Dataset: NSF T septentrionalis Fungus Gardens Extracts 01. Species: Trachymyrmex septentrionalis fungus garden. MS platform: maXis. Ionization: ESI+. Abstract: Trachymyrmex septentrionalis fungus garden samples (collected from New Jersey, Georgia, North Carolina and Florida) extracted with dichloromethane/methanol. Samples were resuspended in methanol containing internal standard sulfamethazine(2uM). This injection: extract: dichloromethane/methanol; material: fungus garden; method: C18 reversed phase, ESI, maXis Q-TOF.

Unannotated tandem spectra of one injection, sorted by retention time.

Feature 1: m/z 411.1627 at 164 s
'411.159' '1000'
'213.126' '196'
'231.078' '193'
'265.111' '173'
'232.103' '167'
'280.145' '151'
'337.144' '151'
'233.075' '147'
'313.094' '147'
'342.957' '143'
'285.154' '131'
'387.186' '128'
'262.100' '120'
'381.125' '120'

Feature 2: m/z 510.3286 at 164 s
'213.123' '1000'
'199.143' '241'
'214.122' '225'
'319.051' '223'
'267.100' '159'
'321.964' '152'
'215.137' '147'
'279.023' '133'
'255.116' '132'
'274.131' '132'
'313.203' '129'
'199.164' '124'
'242.083' '121'
'463.262' '120'

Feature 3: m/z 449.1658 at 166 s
'229.096' '1000'
'184.071' '271'
'230.099' '242'
'235.109' '185'
'185.083' '182'
'261.154' '166'
'447.182' '155'
'245.078' '141'
'211.026' '137'
'291.177' '121'
'183.090' '114'
'195.148' '110'
'281.095' '109'
'187.116' '106'

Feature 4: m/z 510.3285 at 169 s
'213.123' '1000'
'199.145' '180'
'214.128' '156'
'197.128' '142'
'303.123' '85'
'395.267' '78'
'213.084' '53'
'292.929' '48'
'181.021' '47'
'439.233' '44'
'380.135' '44'
'198.123' '42'
'258.007' '42'
'234.963' '40'

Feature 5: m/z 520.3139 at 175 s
'213.123' '1000'
'209.130' '536'
'331.117' '215'
'313.104' '162'
'225.126' '130'
'438.206' '120'
'238.157' '115'
'214.129' '105'
'277.128' '104'
'210.130' '92'
'264.136' '83'
'308.200' '79'
'330.963' '76'
'384.685' '73'

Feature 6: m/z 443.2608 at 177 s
'233.124' '1000'
'251.134' '209'
'213.088' '161'
'197.130' '153'
'231.176' '122'
'230.085' '119'
'213.158' '103'
'212.104' '95'
'412.163' '92'
'208.206' '77'
'197.059' '76'
'419.103' '74'
'279.175' '73'
'235.007' '70'

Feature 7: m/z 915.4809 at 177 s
'513.215' '1000'
'514.217' '296'
'515.215' '234'
'477.237' '159'
'495.206' '157'
'321.093' '130'
'495.251' '123'
'531.230' '115'
'516.214' '102'
'339.101' '90'
'533.224' '82'
'497.201' '69'
'496.206' '69'
'323.088' '65'

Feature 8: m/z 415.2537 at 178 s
'202.111' '1000'
'216.122' '586'
'249.097' '282'
'303.125' '158'
'238.104' '148'
'195.147' '136'
'221.108' '124'
'194.076' '115'
'256.118' '115'
'228.140' '113'
'188.016' '111'
'225.115' '111'
'200.105' '109'
'309.166' '106'

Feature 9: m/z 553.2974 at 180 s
'230.115' '1000'
'213.089' '402'
'331.208' '219'
'231.113' '207'
'251.108' '188'
'342.202' '183'
'197.128' '182'
'330.041' '182'
'320.051' '178'
'290.018' '176'
'463.073' '176'
'321.156' '173'
'332.091' '170'
'337.128' '168'

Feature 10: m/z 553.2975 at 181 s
'230.113' '1000'
'307.013' '225'
'352.674' '219'
'404.122' '215'
'338.143' '212'
'301.135' '209'
'213.087' '193'
'245.126' '189'
'251.085' '178'
'323.141' '178'
'282.149' '168'
'213.118' '162'
'183.095' '160'
'231.118' '160'

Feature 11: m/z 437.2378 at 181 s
'437.236' '1000'
'209.131' '175'
'207.117' '163'
'214.127' '160'
'239.082' '149'
'196.064' '145'
'279.082' '143'
'213.131' '135'
'291.096' '122'
'327.174' '120'
'271.095' '111'
'315.145' '109'
'250.087' '108'
'199.109' '105'

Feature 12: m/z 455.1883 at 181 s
'239.091' '1000'
'195.112' '216'
'245.132' '211'
'298.179' '189'
'273.109' '181'
'376.162' '128'
'198.968' '125'
'261.051' '124'
'392.145' '120'
'310.045' '119'
'242.132' '115'
'245.017' '114'
'278.124' '109'
'283.086' '109'

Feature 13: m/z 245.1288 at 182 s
'172.113' '1000'
'217.132' '789'
'245.130' '718'
'218.136' '333'
'200.110' '283'
'170.101' '247'
'171.090' '130'
'201.106' '104'
'173.117' '95'
'189.139' '95'
'217.069' '92'
'228.103' '90'
'213.159' '85'
'177.050' '78'

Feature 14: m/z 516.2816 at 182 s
'516.286' '1000'
'235.118' '598'
'267.109' '370'
'283.180' '232'
'247.141' '225'
'219.136' '214'
'265.176' '193'
'207.124' '185'
'514.216' '184'
'213.125' '169'
'303.110' '147'
'238.152' '143'
'252.995' '141'
'267.139' '138'

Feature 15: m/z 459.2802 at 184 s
'245.128' '1000'
'213.123' '361'
'239.092' '280'
'231.075' '227'
'230.088' '224'
'244.138' '224'
'257.108' '222'
'347.711' '220'
'250.887' '216'
'228.040' '208'
'344.188' '202'
'329.076' '198'
'362.161' '196'
'265.114' '192'

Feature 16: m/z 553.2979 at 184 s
'459.220' '1000'
'231.115' '525'
'230.117' '519'
'213.127' '335'
'551.225' '229'
'213.086' '226'
'337.098' '217'
'197.134' '128'
'238.152' '125'
'316.159' '124'
'235.099' '120'
'386.674' '113'
'521.251' '109'
'249.096' '107'

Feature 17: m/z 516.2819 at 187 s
'516.281' '1000'
'235.120' '847'
'247.134' '190'
'246.149' '150'
'264.161' '119'
'236.122' '110'
'229.121' '79'
'282.171' '79'
'219.141' '60'
'205.122' '58'
'265.143' '55'
'201.126' '45'
'499.264' '40'
'237.122' '27'

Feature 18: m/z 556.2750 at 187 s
'556.274' '1000'
'459.220' '314'
'460.229' '85'
'362.170' '71'
'316.158' '35'
'344.155' '23'
'461.222' '19'
'231.072' '19'
'512.284' '17'
'459.298' '16'
'443.241' '15'
'230.087' '13'
'235.117' '13'
'441.204' '13'

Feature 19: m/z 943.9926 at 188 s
'943.993' '1000'
'556.274' '284'
'902.053' '232'
'641.811' '229'
'901.995' '204'
'613.211' '191'
'469.732' '162'
'711.215' '157'
'347.157' '156'
'928.818' '152'
'633.815' '142'
'613.341' '131'
'759.243' '129'
'480.477' '125'

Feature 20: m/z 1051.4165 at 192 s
'337.063' '1000'
'563.173' '781'
'527.197' '696'
'319.054' '335'
'339.059' '265'
'565.170' '263'
'564.179' '246'
'528.197' '246'
'338.067' '145'
'319.096' '145'
'301.086' '102'
'355.077' '77'
'566.178' '68'
'321.049' '65'

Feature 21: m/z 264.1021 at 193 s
'264.105' '1000'
'217.132' '800'
'201.140' '724'
'200.080' '676'
'246.085' '670'
'218.084' '665'
'232.069' '547'
'245.124' '494'
'222.002' '424'
'206.147' '412'
'165.081' '406'
'172.112' '400'
'214.082' '400'
'220.044' '394'

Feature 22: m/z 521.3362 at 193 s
'213.124' '1000'
'281.119' '759'
'236.124' '745'
'238.159' '617'
'211.143' '544'
'454.945' '482'
'217.130' '467'
'267.118' '460'
'301.085' '456'
'177.114' '453'
'202.014' '442'
'220.137' '434'
'518.290' '434'
'247.142' '431'

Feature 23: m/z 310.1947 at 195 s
'209.128' '1000'
'308.199' '283'
'181.133' '234'
'213.120' '189'
'210.130' '169'
'231.105' '103'
'225.192' '74'
'177.123' '65'
'211.132' '65'
'205.134' '59'
'280.198' '58'
'304.112' '55'
'235.121' '53'
'206.942' '52'

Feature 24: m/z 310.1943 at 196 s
'209.128' '1000'
'308.195' '209'
'213.126' '190'
'184.071' '83'
'187.049' '62'
'200.125' '56'
'219.130' '55'
'214.136' '54'
'202.110' '53'
'185.133' '53'
'231.066' '52'
'306.176' '51'
'294.173' '51'
'210.132' '50'

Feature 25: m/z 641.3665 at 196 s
'641.366' '1000'
'558.295' '726'
'559.300' '300'
'544.308' '147'
'243.100' '128'
'348.070' '100'
'382.130' '89'
'316.155' '87'
'498.309' '80'
'310.066' '79'
'447.132' '77'
'560.296' '76'
'349.187' '74'
'359.163' '69'

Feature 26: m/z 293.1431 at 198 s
'293.143' '1000'
'271.132' '424'
'183.079' '269'
'233.068' '269'
'249.113' '179'
'251.083' '157'
'174.075' '142'
'177.102' '133'
'286.163' '130'
'205.096' '119'
'277.096' '106'
'218.099' '105'
'231.106' '94'
'180.140' '88'

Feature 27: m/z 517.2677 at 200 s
'235.119' '1000'
'517.268' '894'
'247.133' '105'
'236.122' '96'
'219.134' '90'
'265.144' '79'
'229.121' '65'
'237.128' '56'
'499.251' '52'
'207.121' '44'
'429.201' '41'
'187.113' '36'
'189.092' '36'
'229.102' '33'

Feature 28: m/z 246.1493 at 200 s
'237.143' '1000'
'246.151' '838'
'228.139' '544'
'174.107' '311'
'202.162' '229'
'233.096' '223'
'185.082' '208'
'213.099' '208'
'230.067' '208'
'237.289' '168'
'227.115' '143'
'229.137' '137'
'186.071' '122'

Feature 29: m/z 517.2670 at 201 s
'235.118' '1000'
'517.266' '760'
'247.132' '95'
'265.145' '79'
'499.262' '69'
'236.118' '65'
'205.123' '57'
'219.134' '57'
'515.244' '57'
'248.134' '48'
'237.150' '45'
'485.292' '39'
'398.899' '37'
'439.167' '37'

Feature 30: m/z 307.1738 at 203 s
'184.069' '1000'
'243.125' '873'
'250.065' '873'
'296.114' '843'
'270.102' '833'
'248.089' '794'
'305.171' '755'
'264.205' '716'
'262.178' '647'
'280.097' '588'
'240.228' '579'
'261.022' '559'
'281.185' '559'
'249.128' '520'

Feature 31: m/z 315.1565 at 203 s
'315.157' '1000'
'293.143' '395'
'257.971' '184'
'239.966' '161'
'251.080' '146'
'190.043' '126'
'196.085' '120'
'271.127' '116'
'218.094' '108'
'168.036' '98'
'256.267' '97'
'258.087' '97'
'232.122' '96'
'174.074' '95'

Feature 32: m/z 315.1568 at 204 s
'257.971' '1000'
'315.160' '785'
'211.966' '417'
'241.957' '340'
'259.966' '321'
'283.082' '266'
'293.146' '207'
'168.007' '197'
'294.149' '180'
'200.072' '157'
'260.128' '156'
'161.070' '152'
'258.085' '152'
'277.087' '151'

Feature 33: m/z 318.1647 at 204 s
'294.127' '1000'
'277.113' '935'
'212.101' '853'
'316.155' '844'
'185.086' '828'
'315.153' '820'
'227.141' '779'
'251.175' '771'
'221.130' '713'
'260.984' '688'
'226.098' '680'
'258.983' '672'
'241.963' '639'
'211.968' '623'

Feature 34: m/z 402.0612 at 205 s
'281.040' '1000'
'191.066' '495'
'192.068' '227'
'283.036' '122'
'282.041' '116'
'206.041' '101'
'280.166' '85'
'373.257' '83'
'212.963' '82'
'208.112' '80'
'224.087' '78'
'305.122' '74'
'237.032' '73'
'225.154' '71'

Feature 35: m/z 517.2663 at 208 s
'517.266' '1000'
'235.119' '471'
'247.130' '74'
'236.123' '67'
'499.258' '28'
'217.114' '25'
'392.222' '24'
'205.128' '23'
'325.139' '18'
'265.141' '18'
'444.254' '17'
'368.971' '16'
'207.124' '15'
'309.069' '15'

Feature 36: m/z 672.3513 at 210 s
'213.124' '1000'
'274.091' '575'
'204.088' '240'
'296.196' '238'
'292.104' '227'
'656.431' '211'
'517.614' '196'
'473.235' '172'
'537.292' '170'
'475.303' '167'
'211.118' '161'
'340.145' '159'
'526.293' '159'
'243.087' '156'

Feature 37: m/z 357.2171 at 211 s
'202.108' '1000'
'216.123' '472'
'324.214' '213'
'302.082' '138'
'176.100' '129'
'218.103' '120'
'325.221' '119'
'337.177' '117'
'185.080' '116'
'342.204' '113'
'253.142' '111'
'196.088' '106'
'245.125' '103'
'250.065' '101'

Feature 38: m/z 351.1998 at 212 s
'223.141' '1000'
'223.044' '895'
'221.136' '790'
'213.099' '662'
'349.120' '646'
'219.108' '624'
'332.132' '617'
'349.204' '602'
'211.987' '526'
'297.065' '511'
'220.165' '504'
'281.155' '504'
'272.111' '436'
'294.221' '436'

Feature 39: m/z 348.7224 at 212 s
'202.111' '1000'
'347.143' '706'
'233.084' '678'
'255.056' '615'
'327.738' '587'
'326.196' '518'
'290.925' '482'
'239.148' '455'
'332.136' '448'
'316.181' '420'
'326.148' '420'
'236.108' '413'
'269.204' '406'
'253.057' '399'

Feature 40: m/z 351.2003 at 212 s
'208.082' '1000'
'202.110' '944'
'232.093' '925'
'224.142' '907'
'335.076' '841'
'333.115' '786'
'221.098' '757'
'233.135' '720'
'332.074' '720'
'275.097' '711'
'230.082' '701'
'266.146' '692'
'275.071' '645'
'331.167' '636'

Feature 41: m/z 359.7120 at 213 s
'216.122' '1000'
'202.104' '931'
'227.140' '327'
'250.154' '309'
'246.148' '272'
'217.129' '268'
'174.074' '239'
'337.171' '233'
'227.076' '231'
'188.153' '217'
'216.087' '202'
'280.203' '198'
'233.068' '194'
'298.238' '188'

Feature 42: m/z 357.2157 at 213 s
'216.125' '1000'
'202.111' '468'
'217.122' '253'
'277.150' '147'
'315.149' '142'
'230.132' '125'
'337.178' '123'
'281.049' '119'
'325.115' '111'
'243.096' '104'
'261.102' '102'
'224.095' '99'
'242.135' '96'
'217.073' '95'

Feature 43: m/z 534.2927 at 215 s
'532.311' '1000'
'251.151' '717'
'213.125' '564'
'265.147' '341'
'229.118' '184'
'257.083' '158'
'264.160' '157'
'489.339' '157'
'248.135' '153'
'500.697' '153'
'340.076' '135'
'531.302' '134'
'280.157' '125'
'294.186' '125'

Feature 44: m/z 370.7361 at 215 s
'364.677' '1000'
'250.123' '960'
'177.089' '945'
'219.087' '756'
'215.191' '740'
'229.099' '740'
'257.063' '677'
'352.133' '662'
'285.108' '630'
'303.142' '630'
'240.107' '614'
'210.114' '583'
'340.131' '575'
'181.066' '567'

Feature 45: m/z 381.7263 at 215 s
'380.205' '1000'
'359.192' '790'
'284.135' '533'
'315.160' '487'
'237.124' '482'
'262.126' '464'
'306.149' '454'
'196.086' '436'
'277.102' '420'
'218.100' '321'
'331.169' '287'
'269.091' '282'
'264.159' '280'
'307.132' '277'

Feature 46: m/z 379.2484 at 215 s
'359.185' '1000'
'277.093' '636'
'359.684' '599'
'262.123' '592'
'365.142' '571'
'236.087' '473'
'249.131' '432'
'191.063' '401'
'332.154' '388'
'214.121' '374'
'257.110' '371'
'326.172' '354'
'210.075' '350'
'254.067' '350'

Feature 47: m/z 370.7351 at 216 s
'265.140' '1000'
'368.179' '984'
'249.050' '841'
'327.146' '738'
'337.848' '730'
'330.128' '667'
'369.234' '667'
'369.209' '627'
'184.108' '611'
'287.147' '603'
'368.385' '571'
'243.223' '540'
'268.141' '540'
'298.132' '532'

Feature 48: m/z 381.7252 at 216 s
'359.193' '1000'
'281.042' '682'
'207.055' '668'
'251.091' '630'
'218.130' '620'
'233.065' '586'
'284.136' '553'
'240.113' '548'
'321.119' '543'
'306.147' '500'
'262.125' '495'
'305.210' '481'
'363.260' '476'
'277.101' '452'

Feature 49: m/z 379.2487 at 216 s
'360.191' '1000'
'281.044' '822'
'216.042' '700'
'333.169' '611'
'276.049' '578'
'218.101' '550'
'240.098' '550'
'359.176' '539'
'284.219' '505'
'247.056' '500'
'177.112' '494'
'213.100' '489'
'371.218' '489'
'237.066' '483'

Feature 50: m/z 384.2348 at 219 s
'205.130' '1000'
'184.156' '128'
'248.051' '122'
'230.037' '114'
'183.151' '105'
'229.090' '85'
'280.717' '73'
'301.216' '69'
'203.018' '65'
'205.180' '63'
'316.098' '63'
'339.116' '58'
'295.122' '56'
'344.141' '55'

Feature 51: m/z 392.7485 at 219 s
'281.041' '1000'
'201.127' '550'
'208.092' '550'
'280.160' '542'
'227.082' '527'
'360.182' '523'
'194.094' '519'
'188.091' '514'
'213.107' '477'
'244.156' '459'
'248.037' '449'
'352.192' '449'
'212.031' '445'
'199.118' '440'

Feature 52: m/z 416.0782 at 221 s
'281.042' '1000'
'283.059' '354'
'191.060' '294'
'180.989' '280'
'274.126' '198'
'272.162' '175'
'282.044' '162'
'370.070' '158'
'381.070' '152'
'311.171' '150'
'164.983' '149'
'233.076' '146'
'314.077' '142'
'187.074' '141'

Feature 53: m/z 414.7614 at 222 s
'233.077' '1000'
'225.120' '766'
'261.137' '687'
'336.124' '577'
'331.210' '542'
'191.060' '537'
'177.021' '518'
'280.152' '518'
'252.138' '502'
'264.973' '483'
'406.686' '468'
'265.098' '458'
'272.100' '438'
'284.062' '418'

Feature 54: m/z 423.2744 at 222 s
'177.113' '1000'
'403.214' '878'
'403.729' '662'
'349.204' '547'
'305.154' '489'
'241.110' '468'
'325.209' '421'
'393.208' '392'
'277.093' '385'
'184.136' '381'
'263.025' '374'
'218.110' '367'
'363.996' '363'
'280.113' '360'

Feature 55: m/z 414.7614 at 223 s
'283.067' '1000'
'355.117' '930'
'213.125' '884'
'240.129' '876'
'350.011' '853'
'233.075' '768'
'312.917' '768'
'177.118' '744'
'372.211' '721'
'255.108' '706'
'257.109' '698'
'388.252' '690'
'375.211' '667'
'337.198' '659'

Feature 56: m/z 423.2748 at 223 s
'403.212' '1000'
'240.118' '583'
'403.719' '385'
'243.081' '374'
'375.206' '347'
'233.064' '336'
'327.185' '325'
'262.119' '282'
'235.093' '276'
'193.121' '271'
'183.078' '268'
'306.154' '266'
'290.091' '263'
'329.123' '249'

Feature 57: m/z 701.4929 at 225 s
'701.494' '1000'
'198.126' '22'
'184.097' '20'
'439.004' '19'
'624.807' '19'
'403.130' '18'
'257.976' '18'
'415.171' '17'
'425.135' '17'
'415.114' '17'
'353.214' '16'
'419.010' '16'
'547.242' '16'
'215.181' '16'

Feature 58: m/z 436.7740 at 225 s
'281.150' '1000'
'434.294' '686'
'372.186' '670'
'297.138' '613'
'195.123' '577'
'334.834' '526'
'258.912' '505'
'360.101' '505'
'291.162' '474'
'275.159' '469'
'290.046' '469'
'245.110' '464'
'418.293' '433'
'307.171' '428'

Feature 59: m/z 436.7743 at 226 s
'266.770' '1000'
'229.155' '938'
'221.138' '736'
'174.056' '699'
'268.944' '693'
'309.149' '687'
'213.129' '675'
'321.225' '656'
'182.049' '620'
'278.160' '613'
'375.191' '595'
'319.103' '577'
'358.932' '546'
'177.112' '521'

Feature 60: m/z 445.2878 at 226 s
'425.219' '1000'
'419.227' '551'
'199.085' '425'
'219.076' '315'
'283.112' '315'
'177.108' '307'
'285.119' '304'
'305.216' '285'
'350.174' '285'
'375.193' '282'
'335.721' '271'
'256.120' '269'
'425.719' '263'
'338.107' '258'

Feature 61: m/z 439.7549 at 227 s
'305.147' '1000'
'229.157' '636'
'199.181' '438'
'235.961' '397'
'438.177' '393'
'245.156' '368'
'340.141' '357'
'242.137' '338'
'423.229' '338'
'291.938' '327'
'335.138' '327'
'290.183' '320'
'338.140' '320'
'308.080' '316'

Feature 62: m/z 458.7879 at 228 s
'167.077' '1000'
'349.185' '1000'
'254.132' '799'
'181.108' '785'
'208.177' '785'
'313.125' '736'
'178.113' '681'
'457.242' '639'
'374.098' '618'
'334.053' '576'
'402.193' '576'
'360.188' '569'
'285.143' '562'
'357.176' '562'

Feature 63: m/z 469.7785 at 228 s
'331.169' '1000'
'419.224' '853'
'447.238' '751'
'307.155' '746'
'435.215' '712'
'447.746' '689'
'288.146' '649'
'262.133' '576'
'435.311' '559'
'330.126' '554'
'312.149' '548'
'436.690' '542'

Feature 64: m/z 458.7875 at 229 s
'281.037' '1000'
'390.688' '785'
'316.028' '709'
'354.137' '709'
'283.057' '686'
'375.206' '646'
'457.245' '628'
'177.111' '616'
'393.207' '593'
'175.091' '558'
'214.109' '552'
'282.171' '535'
'243.074' '529'
'294.990' '500'

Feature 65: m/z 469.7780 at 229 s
'218.096' '1000'
'240.115' '982'
'277.093' '946'
'306.151' '934'
'233.072' '844'
'245.120' '731'
'425.730' '731'
'435.231' '725'
'229.105' '641'
'356.087' '635'
'213.127' '611'
'307.140' '593'
'221.139' '587'
'266.067' '545'

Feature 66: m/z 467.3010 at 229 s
'425.198' '1000'
'356.150' '852'
'221.038' '819'
'363.075' '781'
'447.236' '768'
'285.140' '703'
'212.983' '665'
'303.116' '665'
'435.211' '665'
'228.138' '645'
'431.295' '600'
'446.074' '600'
'240.075' '594'
'400.800' '548'

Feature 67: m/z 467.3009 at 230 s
'233.071' '1000'
'205.092' '958'
'306.143' '779'
'177.113' '745'
'292.678' '738'
'265.060' '717'
'327.202' '704'
'351.171' '689'
'233.134' '683'
'412.048' '655'
'448.171' '627'
'256.051' '621'
'364.667' '621'
'184.069' '600'

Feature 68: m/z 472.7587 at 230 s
'472.757' '1000'
'469.765' '179'
'326.138' '134'
'303.186' '118'
'182.077' '111'
'344.097' '111'
'470.325' '109'
'184.073' '107'
'322.034' '107'
'369.148' '107'
'289.001' '104'
'457.052' '101'
'226.164' '98'
'303.670' '96'

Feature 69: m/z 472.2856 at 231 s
'469.261' '1000'
'229.167' '954'
'229.107' '732'
'313.146' '699'
'326.899' '699'
'211.090' '673'
'430.066' '621'
'257.189' '588'
'222.100' '575'
'436.171' '562'
'201.022' '555'
'226.119' '549'
'306.181' '536'
'418.987' '516'

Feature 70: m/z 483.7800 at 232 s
'177.115' '1000'
'419.217' '777'
'331.179' '502'
'356.149' '494'
'420.196' '468'
'481.191' '464'
'394.200' '459'
'235.091' '442'
'203.185' '412'
'276.916' '395'
'375.222' '395'
'304.152' '365'
'235.159' '352'
'386.680' '352'

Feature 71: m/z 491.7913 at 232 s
'196.087' '1000'
'481.255' '970'
'375.212' '731'
'331.169' '658'
'437.244' '586'
'327.077' '543'
'405.225' '517'
'469.248' '449'
'411.322' '440'
'465.187' '440'
'218.135' '427'
'364.229' '427'
'239.140' '423'
'329.036' '423'

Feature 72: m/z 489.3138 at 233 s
'199.124' '1000'
'338.140' '623'
'249.161' '609'
'399.121' '582'
'229.154' '498'
'288.167' '460'
'325.104' '456'
'235.126' '451'
'322.123' '442'
'304.144' '437'
'379.067' '423'
'326.210' '409'
'397.742' '409'
'323.222' '405'

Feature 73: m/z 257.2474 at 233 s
'255.065' '1000'
'199.079' '323'
'182.067' '118'
'227.073' '118'
'184.066' '99'
'181.064' '95'
'230.083' '81'
'182.086' '73'
'184.828' '60'
'200.086' '60'
'197.088' '59'
'228.073' '53'
'237.069' '53'
'238.993' '44'

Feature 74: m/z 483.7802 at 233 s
'340.225' '1000'
'354.129' '903'
'205.163' '855'
'321.173' '807'
'236.107' '782'
'193.098' '750'
'385.077' '742'
'387.222' '718'
'266.149' '709'
'281.045' '709'
'267.113' '702'
'220.967' '661'
'288.970' '661'
'323.781' '661'

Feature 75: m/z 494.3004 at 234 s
'491.762' '1000'
'177.109' '545'
'239.090' '495'
'208.054' '404'
'475.240' '329'
'221.139' '326'
'435.110' '323'
'478.986' '323'
'237.064' '310'
'307.080' '298'
'209.139' '288'
'329.118' '282'
'344.979' '276'
'205.091' '273'

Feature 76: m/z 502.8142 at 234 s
'221.142' '1000'
'460.188' '950'
'259.113' '821'
'447.030' '807'
'331.219' '800'
'177.114' '793'
'199.124' '778'
'170.073' '757'
'369.248' '750'
'463.276' '735'
'250.075' '728'
'265.094' '700'
'367.414' '685'
'328.169' '664'

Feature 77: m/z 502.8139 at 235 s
'373.226' '1000'
'428.018' '936'
'327.206' '809'
'264.167' '794'
'269.214' '794'
'487.727' '709'
'331.211' '674'
'333.089' '660'
'375.200' '660'
'406.259' '660'
'189.065' '610'
'266.837' '603'
'336.138' '603'
'438.084' '603'

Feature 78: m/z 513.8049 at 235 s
'284.141' '1000'
'198.092' '920'
'391.191' '846'
'502.724' '833'
'492.281' '815'
'294.126' '802'
'210.114' '735'
'213.055' '722'
'215.141' '716'
'350.192' '704'
'394.697' '691'
'415.219' '642'
'229.158' '636'
'365.145' '630'

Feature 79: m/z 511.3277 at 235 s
'395.488' '1000'
'312.969' '522'
'194.097' '427'
'262.126' '427'
'435.216' '420'
'211.112' '413'
'451.910' '395'
'177.092' '384'
'324.119' '377'
'327.152' '377'
'360.099' '373'
'401.065' '373'
'319.145' '370'
'339.982' '359'

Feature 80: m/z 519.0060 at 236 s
'516.283' '1000'
'516.783' '408'
'517.285' '163'
'451.497' '99'
'269.261' '94'
'424.477' '92'
'480.492' '90'
'419.149' '89'
'395.219' '85'
'433.985' '78'
'261.048' '76'
'333.144' '76'
'400.237' '69'
'480.984' '69'

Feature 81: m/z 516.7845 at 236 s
'516.779' '1000'
'177.108' '310'
'424.477' '259'
'436.149' '201'
'357.149' '180'
'515.270' '180'
'341.266' '178'
'452.717' '178'
'374.861' '170'
'404.490' '163'
'203.085' '158'
'219.123' '154'
'374.151' '153'
'436.245' '153'

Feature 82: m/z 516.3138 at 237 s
'281.042' '1000'
'177.109' '879'
'225.162' '861'
'513.771' '831'
'459.274' '794'
'451.483' '746'
'177.128' '728'
'307.012' '728'
'191.105' '710'
'377.983' '710'
'446.248' '648'
'228.118' '624'
'425.085' '624'
'427.228' '606'

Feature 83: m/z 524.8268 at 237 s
'177.117' '1000'
'183.033' '950'
'271.038' '933'
'454.943' '900'
'320.966' '833'
'338.215' '833'
'322.651' '808'
'371.218' '808'
'366.973' '800'
'479.237' '800'
'456.752' '792'
'188.106' '775'
'304.143' '775'
'285.116' '725'

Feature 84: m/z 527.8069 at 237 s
'221.139' '1000'
'525.292' '821'
'347.177' '679'
'381.701' '673'
'308.067' '654'
'447.491' '636'
'309.206' '629'
'465.036' '629'
'391.101' '617'
'188.102' '611'
'420.223' '605'
'523.286' '605'
'304.144' '599'
'436.239' '599'

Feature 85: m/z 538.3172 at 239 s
'304.152' '1000'
'231.172' '725'
'536.307' '700'
'338.126' '660'
'535.301' '600'
'535.783' '570'
'219.138' '505'
'326.149' '500'
'270.146' '495'
'388.158' '495'
'230.087' '490'
'223.126' '485'
'356.933' '485'
'401.799' '485'

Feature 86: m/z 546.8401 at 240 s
'304.157' '1000'
'221.134' '721'
'320.107' '552'
'177.114' '497'
'380.657' '393'
'288.135' '374'
'408.226' '365'
'445.161' '362'
'420.129' '347'
'525.319' '341'
'450.656' '337'
'509.283' '337'
'185.077' '331'
'537.791' '328'

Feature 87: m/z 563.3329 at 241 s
'282.171' '1000'
'283.174' '208'
'220.133' '126'
'560.311' '101'
'264.162' '91'
'560.810' '85'
'247.133' '77'
'265.155' '67'
'219.137' '57'
'229.121' '53'
'246.146' '48'
'561.310' '33'

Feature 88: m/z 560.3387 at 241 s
'282.169' '1000'
'220.135' '101'
'557.298' '86'
'204.135' '49'
'264.153' '44'
'177.116' '43'
'265.150' '40'
'320.111' '37'
'220.170' '34'
'250.107' '33'
'470.212' '33'
'213.129' '32'
'333.059' '31'
'553.234' '31'

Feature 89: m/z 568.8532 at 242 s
'177.110' '1000'
'221.139' '834'
'353.221' '645'
'336.181' '593'
'282.167' '520'
'379.072' '508'
'459.114' '500'
'240.149' '452'
'285.133' '448'
'228.153' '419'
'418.088' '403'
'424.475' '395'
'360.123' '383'
'353.017' '375'

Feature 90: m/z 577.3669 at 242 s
'287.143' '1000'
'349.182' '989'
'199.126' '983'
'177.109' '951'
'389.747' '688'
'329.948' '634'
'411.121' '618'
'511.782' '618'
'166.088' '612'
'539.278' '584'
'283.172' '558'
'462.150' '546'
'218.096' '530'
'559.250' '524'

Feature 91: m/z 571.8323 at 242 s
'342.180' '1000'
'323.105' '965'
'437.229' '944'
'309.192' '833'
'188.103' '764'
'279.126' '743'
'567.311' '736'
'454.006' '722'
'453.248' '708'
'283.148' '701'
'497.033' '674'
'500.523' '667'
'282.046' '646'
'219.127' '590'
